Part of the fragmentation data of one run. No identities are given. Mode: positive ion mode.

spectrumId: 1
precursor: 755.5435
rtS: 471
x: [184.076, 351.972, 377.273, 378.248, 378.277, 379.273, 399.193, 401.172, 401.221, 401.264, 402.267, 403.089, 403.267, 478.335, 481.524]
RelativeIntensity: [40, 3, 23, 5, 5, 7, 3, 4, 31, 100, 25, 3, 6, 3, 4]

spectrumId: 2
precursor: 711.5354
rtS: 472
x: [357.233, 358.239, 359.228, 377.247]
RelativeIntensity: [100, 20, 4, 12]

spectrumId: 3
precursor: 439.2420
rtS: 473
x: [85.037, 95.090, 109.061, 112.991, 136.924, 150.114, 155.007, 167.012, 183.041, 201.049, 211.097, 223.170, 255.093, 258.119, 282.167, 313.267, 319.189, 320.189, 337.204, 338.124, 338.207, 339.209, 341.214, 355.186, 355.211]
RelativeIntensity: [8, 8, 6, 6, 7, 5, 19, 5, 9, 6, 5, 6, 6, 5, 5, 11, 42, 5, 100, 5, 34, 5, 6, 8, 9]

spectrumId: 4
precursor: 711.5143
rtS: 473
x: [191.127, 197.072, 242.911, 263.232, 327.050, 335.158, 357.170, 357.235, 358.232, 359.238, 377.261, 378.206, 378.262]
RelativeIntensity: [3, 3, 3, 4, 3, 10, 4, 100, 35, 7, 19, 3, 4]

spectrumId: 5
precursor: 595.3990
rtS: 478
x: [77.007, 137.139, 139.074, 164.964, 181.081, 184.072, 191.032, 219.100, 239.086, 259.090, 295.116, 317.179, 318.180, 323.191, 335.126, 335.188, 336.191, 358.207, 367.164, 383.162, 493.143]
RelativeIntensity: [4, 6, 5, 5, 7, 5, 5, 4, 7, 5, 4, 100, 24, 5, 5, 77, 31, 7, 5, 5, 6]

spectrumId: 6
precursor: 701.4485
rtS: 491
x: [184.075, 373.209, 374.213, 375.216]
RelativeIntensity: [14, 100, 23, 4]

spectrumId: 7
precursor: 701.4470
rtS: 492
x: [184.074, 373.209, 374.212]
RelativeIntensity: [20, 100, 20]

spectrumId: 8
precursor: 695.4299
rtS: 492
x: [363.286, 364.294, 367.192, 368.195, 369.197]
RelativeIntensity: [22, 5, 100, 20, 3]

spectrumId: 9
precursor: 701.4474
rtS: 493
x: [184.075, 373.209, 374.213]
RelativeIntensity: [35, 100, 15]

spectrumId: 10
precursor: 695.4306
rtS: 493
x: [123.045, 173.050, 184.075, 193.049, 299.193, 351.226, 353.271, 354.273, 363.285, 364.167, 364.292, 365.263, 365.293, 367.193, 368.204, 369.205, 373.207, 385.211, 433.278, 637.362]
RelativeIntensity: [4, 3, 4, 3, 3, 3, 13, 5, 96, 3, 34, 6, 11, 100, 16, 5, 6, 9, 4, 3]

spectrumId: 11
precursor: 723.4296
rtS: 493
x: [184.076, 313.267, 367.204, 373.208, 374.213]
RelativeIntensity: [14, 5, 3, 100, 21]

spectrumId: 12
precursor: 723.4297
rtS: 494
x: [137.059, 157.031, 184.077, 187.121, 209.081, 364.290, 367.208, 373.210, 374.212, 375.200, 666.492]
RelativeIntensity: [4, 3, 13, 3, 3, 4, 3, 100, 36, 5, 3]

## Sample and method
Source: Mus musculus
Acquired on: maXis 4G
Extract: methanol-water (7:3)
Material: ileum
Treatment: PLT bile acid gavage
Data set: Bile acids gavage experiment
